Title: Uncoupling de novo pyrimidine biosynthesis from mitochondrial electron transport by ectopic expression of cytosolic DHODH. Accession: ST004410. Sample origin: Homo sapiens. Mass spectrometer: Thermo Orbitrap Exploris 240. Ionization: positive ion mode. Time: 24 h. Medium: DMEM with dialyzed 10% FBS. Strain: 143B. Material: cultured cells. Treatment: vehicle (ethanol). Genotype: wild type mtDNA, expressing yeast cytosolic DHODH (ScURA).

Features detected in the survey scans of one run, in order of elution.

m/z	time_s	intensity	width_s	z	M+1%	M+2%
602.349	874	1.8e5	14	-	-	-
845.278	874	1.8e5	10	-	-	-
142.967	874	1.6e5	16	-	-	-
251.944	874	1.6e5	18	-	-	-
261.121	874	1.4e5	12	-	-	-
106.216	874	9.2e4	9	-	-	-
464.857	875	1.1e6	14	-	-	-
687.803	875	9.0e5	13	-	-	-
274.901	875	8.3e5	18	-	-	-
583.811	875	5.9e5	11	-	-	-
812.305	875	5.6e5	11	2	49	-
697.323	875	4.6e5	13	-	-	-
870.704	875	4.4e5	12	-	-	-
781.305	875	4.3e5	12	-	-	-
666.323	875	4.0e5	10	2	42	-
655.332	875	3.9e5	11	-	-	-
528.856	875	3.5e5	12	-	-	-
885.296	875	3.4e5	7	2	102	-
261.131	875	3.1e5	22	-	-	-
824.767	875	2.9e5	12	-	-	-
792.296	875	2.8e5	12	2	100	-
624.331	875	2.8e5	10	-	-	-
75.201	875	2.5e5	9	-	-	-
689.776	875	2.4e5	11	-	-	-
519.825	875	2.3e5	7	-	-	-
79.648	875	2.2e5	13	-	-	-
666.775	875	1.8e5	14	-	-	-
710.286	875	1.5e5	7	-	-	-
111.712	875	1.5e5	14	-	-	-
88.979	875	1.4e5	16	-	-	-
95.219	875	1.4e5	7	-	-	-
67.874	875	9.6e4	14	-	-	-
791.794	876	1.1e6	13	1	27	-
274.918	876	6.9e5	20	-	-	-
667.794	876	6.5e5	12	-	-	-
740.785	876	5.7e5	11	-	-	-
739.314	876	4.7e5	13	2	125	-
854.296	876	4.6e5	9	2	65	-
751.776	876	4.0e5	12	-	-	-
292.921	876	4.0e5	10	-	-	-
317.916	876	3.9e5	16	-	-	-
65.870	876	3.1e5	6	-	-	-
886.768	876	3.1e5	14	-	-	-
186.957	876	2.8e5	19	-	-	-
783.779	876	2.6e5	11	-	-	-
68.312	876	2.5e5	11	-	-	-
719.304	876	2.5e5	12	2	67	-
318.888	876	1.8e5	18	-	-	-
896.287	876	1.8e5	11	-	-	-
571.349	876	1.7e5	7	-	-	-
357.909	876	1.7e5	19	-	-	-
517.865	876	1.5e5	12	-	-	-
79.725	876	1.1e5	15	-	-	-
823.296	877	4.3e5	13	-	-	-
862.813	877	4.0e5	17	-	-	-
466.843	877	3.8e5	11	-	-	-
762.766	877	3.6e5	12	-	-	-
718.835	877	3.1e5	14	-	-	-
248.931	877	2.3e5	19	-	-	-
888.741	877	1.8e5	7	-	-	-
313.235	877	1.7e5	9	-	-	-
540.349	877	1.7e5	14	-	-	-
612.870	877	1.5e5	7	-	-	-
614.828	877	1.4e5	13	-	-	-
197.115	877	9.7e4	9	-	-	-
234.868	877	9.3e4	16	-	-	-
590.856	878	5.1e5	12	-	-	-
212.033	878	4.9e5	21	-	-	-
442.901	878	4.6e5	18	-	-	-
559.856	878	4.6e5	15	-	-	-
274.896	878	3.3e5	9	-	-	-
477.847	878	3.1e5	15	-	-	-
466.887	878	2.5e5	18	-	-	-
234.931	878	1.7e5	9	-	-	-
494.864	878	1.1e5	13	-	-	-
216.066	878	1.1e5	12	-	-	-
264.253	878	8.7e4	17	-	-	-
234.077	879	8.6e5	29	-	-	-
435.855	879	3.0e5	12	-	-	-
538.828	880	2.5e5	23	-	-	-
799.781	880	8.9e4	6	-	-	-
282.910	880	8.7e4	8	-	-	-
830.782	880	1.9e5	7	-	-	-
850.790	880	1.6e5	7	-	-	-
737.780	880	1.3e5	6	-	-	-
410.882	880	8.8e4	7	-	-	-
682.826	881	2.3e5	4	-	-	-
168.952	881	2.2e5	21	-	-	-
777.799	881	2.1e5	7	-	-	-
693.817	881	2.0e5	7	-	-	-
766.808	881	2.0e5	3	-	-	-
589.825	881	2.0e5	5	-	-	-
726.792	881	1.4e5	7	-	-	-
432.838	881	7.9e4	6	-	-	-
819.790	882	2.8e5	6	-	-	-
724.817	882	2.0e5	6	-	-	-
704.808	882	1.9e5	7	-	-	-
673.807	882	1.7e5	6	-	-	-
651.826	882	1.6e5	8	-	-	-
662.816	882	1.5e5	7	-	-	-
715.799	882	1.4e5	5	-	-	-
147.169	882	1.4e5	73	-	-	-
757.790	882	1.3e5	5	-	-	-
568.785	883	8.1e5	8	-	-	-
546.803	883	5.9e5	7	-	-	-
436.841	883	3.4e5	7	-	-	-
674.749	883	3.3e5	7	-	-	-
714.768	883	2.8e5	7	-	-	-
652.767	883	2.8e5	8	-	-	-
754.786	883	2.4e5	7	-	-	-
620.825	883	1.8e5	4	-	-	-
788.790	883	1.7e5	6	-	-	-
820.732	883	1.3e5	5	-	-	-
794.805	883	1.2e5	7	-	-	-
780.713	883	1.1e5	7	-	-	-
714.741	883	1.0e5	9	-	-	-
746.799	883	1.0e5	7	-	-	-
129.139	883	1.0e5	11	-	-	-
798.750	883	9.7e4	5	-	-	-
609.834	883	9.3e4	5	-	-	-
526.819	883	8.0e4	6	-	-	-
502.813	884	1.1e6	7	-	-	-
502.839	884	8.7e5	8	-	-	-
542.857	884	7.4e5	7	-	-	-
524.821	884	6.6e5	8	-	-	-
564.839	884	6.2e5	7	-	-	-
586.821	884	5.8e5	7	-	-	-
670.804	884	5.5e5	8	-	-	-
648.822	884	5.2e5	8	-	-	-
692.785	884	5.0e5	7	-	-	-
608.803	884	4.9e5	8	-	-	-
608.778	884	4.3e5	7	-	-	-
630.785	884	4.1e5	7	-	-	-
732.804	884	3.7e5	7	-	-	-
816.786	884	2.1e5	10	-	-	-
710.822	884	1.8e5	7	-	-	-
735.808	884	1.8e5	7	-	-	-
838.768	884	1.6e5	6	-	-	-
642.811	884	1.2e5	7	-	-	-
743.795	884	1.1e5	5	-	-	-
112.087	884	8.7e4	67	-	-	-
633.792	884	7.9e4	7	-	-	-
480.857	885	7.2e5	8	-	-	-
396.874	885	5.2e5	9	-	-	-
330.877	885	4.2e5	8	-	-	-
374.867	885	3.0e5	9	-	-	-
626.840	885	2.5e5	6	-	-	-
342.847	885	1.5e5	8	-	-	-
730.742	885	1.3e5	7	-	-	-
228.007	885	9.5e4	9	-	-	-
712.795	885	8.2e4	5	-	-	-
186.918	886	5.8e5	9	-	-	-
312.892	886	5.3e5	10	-	-	-
584.759	886	3.3e5	7	-	-	-
562.777	886	2.1e5	7	-	-	-
748.778	886	1.7e5	7	-	-	-
646.759	886	1.6e5	7	-	-	-
690.723	886	1.6e5	4	-	-	-
708.760	886	1.3e5	7	-	-	-
144.923	886	1.3e5	3	-	-	-
270.900	886	1.2e5	5	-	-	-
624.752	886	1.2e5	7	-	-	-
770.760	886	1.2e5	5	-	-	-
832.759	886	9.7e4	8	-	-	-
268.902	887	1.1e6	9	-	-	-
478.794	887	8.1e5	7	-	-	-
434.830	887	5.4e5	8	-	-	-
456.812	887	5.0e5	7	-	-	-
518.787	887	4.4e5	7	-	-	-
518.813	887	3.9e5	7	-	-	-
540.795	887	3.5e5	6	-	-	-
686.777	887	3.0e5	8	-	-	-
602.795	887	2.9e5	7	-	-	-
580.813	887	2.9e5	8	-	-	-
664.795	887	2.5e5	8	-	-	-
412.848	887	2.4e5	8	-	-	-
624.777	887	2.1e5	7	-	-	-
414.820	887	1.8e5	7	-	-	-
668.741	887	1.5e5	6	-	-	-
228.910	887	1.2e5	8	-	-	-
480.792	887	1.2e5	7	-	-	-
452.815	887	1.1e5	6	-	-	-
386.837	887	1.0e5	3	-	-	-
458.810	887	1.0e5	6	-	-	-
408.819	887	8.2e4	7	-	-	-
752.724	887	7.4e4	8	-	-	-
640.725	887	6.1e4	6	-	-	-
350.848	888	1.1e6	9	-	-	-
558.831	888	3.5e5	9	-	-	-
496.831	888	3.2e5	8	-	-	-
600.733	888	2.1e5	7	-	-	-
352.846	888	1.8e5	7	-	-	-
578.751	888	1.5e5	6	-	-	-
318.829	888	1.3e5	22	-	-	-
346.851	888	1.2e5	7	-	-	-
496.766	888	9.8e4	8	-	-	-
436.828	888	9.7e4	6	-	-	-
724.734	888	9.6e4	6	-	-	-
746.716	888	9.6e4	5	-	-	-
764.752	888	9.1e4	7	-	-	-
